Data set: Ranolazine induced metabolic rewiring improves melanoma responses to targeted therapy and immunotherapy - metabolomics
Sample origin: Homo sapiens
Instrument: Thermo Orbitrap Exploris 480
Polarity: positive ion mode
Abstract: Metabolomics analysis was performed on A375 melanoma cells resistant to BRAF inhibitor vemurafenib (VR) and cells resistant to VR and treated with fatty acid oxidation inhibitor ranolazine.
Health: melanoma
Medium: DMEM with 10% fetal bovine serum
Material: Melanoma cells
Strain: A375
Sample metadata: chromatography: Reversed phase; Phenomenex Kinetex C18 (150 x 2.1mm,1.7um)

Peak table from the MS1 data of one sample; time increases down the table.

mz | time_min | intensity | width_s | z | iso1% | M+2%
139.018 | 3.88 | 5.1e5 | 5 | - | - | -
91.028 | 3.88 | 4.7e5 | 5 | - | - | -
97.991 | 3.88 | 3.9e5 | 5 | - | - | -
84.960 | 3.88 | 2.4e5 | 4 | - | - | -
185.023 | 3.88 | 2.1e5 | 4 | - | - | -
208.039 | 3.88 | 1.2e5 | 3 | - | - | -
103.508 | 3.88 | 1.1e5 | 2 | - | - | -
164.067 | 3.88 | 1.1e5 | 2 | - | - | -
84.028 | 3.88 | 1.0e5 | 2 | - | - | -
213.983 | 3.88 | 3.0e5 | 3 | - | - | -
131.055 | 3.88 | 2.1e5 | 4 | - | - | -
83.517 | 3.88 | 2.0e5 | 6 | - | - | -
90.028 | 3.88 | 1.8e5 | 2 | - | - | -
348.070 | 3.88 | 1.7e5 | 3 | - | - | -
218.984 | 3.88 | 1.5e5 | 7 | - | - | -
125.055 | 3.88 | 1.4e5 | 6 | - | - | -
261.888 | 3.88 | 1.0e5 | 3 | - | - | -
103.037 | 3.88 | 8.7e4 | 3 | - | - | -
93.504 | 3.88 | 2.0e5 | 5 | - | - | -
262.120 | 3.88 | 1.7e5 | 4 | - | - | -
94.502 | 3.88 | 1.3e5 | 3 | - | - | -
133.927 | 3.88 | 1.1e5 | 4 | - | - | -
176.952 | 3.88 | 1.0e5 | 2 | - | - | -
113.547 | 3.88 | 8.7e4 | 3 | - | - | -
131.930 | 3.89 | 4.0e5 | 4 | - | - | -
132.004 | 3.89 | 2.6e5 | 11 | - | - | -
170.961 | 3.89 | 2.1e5 | 2 | - | - | -
302.914 | 3.89 | 1.8e5 | 3 | - | - | -
308.858 | 3.89 | 1.3e5 | 1 | - | - | -
149.940 | 3.89 | 8.1e4 | 3 | - | - | -
108.962 | 3.89 | 8.0e4 | 9 | - | - | -
184.028 | 3.89 | 7.5e4 | 2 | - | - | -
304.911 | 3.89 | 6.6e4 | 2 | - | - | -
113.029 | 3.90 | 1.7e5 | 2 | - | - | -
249.593 | 3.90 | 1.5e5 | 3 | - | - | -
176.954 | 3.90 | 1.0e5 | 2 | - | - | -
292.886 | 3.90 | 5.0e4 | 1 | - | - | -
177.958 | 3.90 | 1.1e5 | 4 | - | - | -
171.985 | 3.90 | 7.4e4 | 1 | - | - | -
173.030 | 3.91 | 3.9e5 | 15 | - | - | -
201.976 | 3.91 | 2.1e5 | 2 | - | - | -
119.029 | 3.91 | 1.3e5 | 4 | - | - | -
203.971 | 3.91 | 9.0e4 | 2 | - | - | -
83.039 | 3.91 | 8.5e4 | 5 | - | - | -
124.041 | 3.91 | 6.7e4 | 2 | - | - | -
124.544 | 3.91 | 5.4e4 | 3 | - | - | -
199.975 | 3.91 | 2.2e5 | 5 | - | - | -
184.003 | 3.91 | 1.8e5 | 3 | - | - | -
111.023 | 3.91 | 1.7e5 | 3 | - | - | -
91.024 | 3.91 | 7.3e4 | 1 | - | - | -
95.502 | 3.91 | 7.3e4 | 2 | - | - | -
115.964 | 3.92 | 5.6e5 | 5 | - | - | -
116.015 | 3.92 | 7.9e4 | 2 | - | - | -
126.972 | 3.92 | 7.9e5 | 3 | - | - | -
110.018 | 3.92 | 3.7e5 | 4 | - | - | -
168.999 | 3.92 | 1.4e5 | 8 | - | - | -
114.017 | 3.92 | 1.3e5 | 4 | - | - | -
68.993 | 3.92 | 6.4e5 | 4 | - | - | -
110.024 | 3.92 | 2.5e5 | 3 | - | - | -
113.966 | 3.92 | 1.0e5 | 1 | - | - | -
150.988 | 3.92 | 8.6e4 | 6 | - | - | -
593.158 | 3.92 | 5.8e4 | 2 | - | - | -
166.107 | 3.92 | 5.1e4 | 2 | - | - | -
113.518 | 3.93 | 6.0e4 | 5 | - | - | -
140.951 | 3.93 | 1.5e5 | 9 | - | - | -
120.526 | 3.93 | 6.3e4 | 2 | - | - | -
126.972 | 3.94 | 8.8e5 | 7 | - | - | -
149.988 | 3.94 | 6.5e5 | 9 | - | - | -
105.016 | 3.94 | 2.5e5 | 9 | - | - | -
137.037 | 3.94 | 2.3e5 | 8 | - | - | -
94.546 | 3.94 | 2.0e5 | 9 | - | - | -
125.964 | 3.94 | 1.0e5 | 6 | - | - | -
172.991 | 3.94 | 7.5e4 | 8 | - | - | -
166.004 | 3.94 | 6.0e4 | 7 | - | - | -
167.999 | 3.94 | 9.8e5 | 9 | - | - | -
156.991 | 3.94 | 5.3e5 | 5 | - | - | -
191.001 | 3.94 | 6.9e4 | 9 | - | - | -
67.996 | 3.94 | 6.2e4 | 1 | - | - | -
125.530 | 3.95 | 2.2e5 | 8 | - | - | -
193.504 | 3.95 | 1.1e5 | 6 | - | - | -
359.149 | 3.95 | 1.6e5 | 30 | - | - | -
193.989 | 3.95 | 8.0e4 | 6 | - | - | -
124.978 | 3.95 | 5.8e4 | 8 | - | - | -
99.512 | 3.96 | 9.8e5 | 7 | - | - | -
96.011 | 3.96 | 1.9e5 | 9 | - | - | -
159.113 | 3.96 | 1.1e6 | 8 | - | - | -
217.105 | 3.96 | 5.2e4 | 15 | - | - | -
411.021 | 3.97 | 6.2e4 | 3 | - | - | -
385.347 | 3.97 | 6.1e4 | 4 | - | - | -
381.131 | 3.97 | 5.1e4 | 25 | - | - | -
181.996 | 3.97 | 1.4e5 | 6 | - | - | -
117.523 | 3.97 | 6.0e4 | 5 | - | - | -
200.201 | 3.97 | 5.0e4 | 4 | - | - | -
577.967 | 3.97 | 4.2e4 | 5 | - | - | -
155.975 | 3.97 | 4.2e4 | 3 | - | - | -
177.958 | 3.97 | 4.1e4 | 18 | - | - | -
227.410 | 3.98 | 1.7e5 | 3 | - | - | -
247.943 | 3.98 | 1.5e5 | 8 | - | - | -
94.547 | 3.98 | 1.4e5 | 7 | - | - | -
85.076 | 3.98 | 1.0e5 | 7 | - | - | -
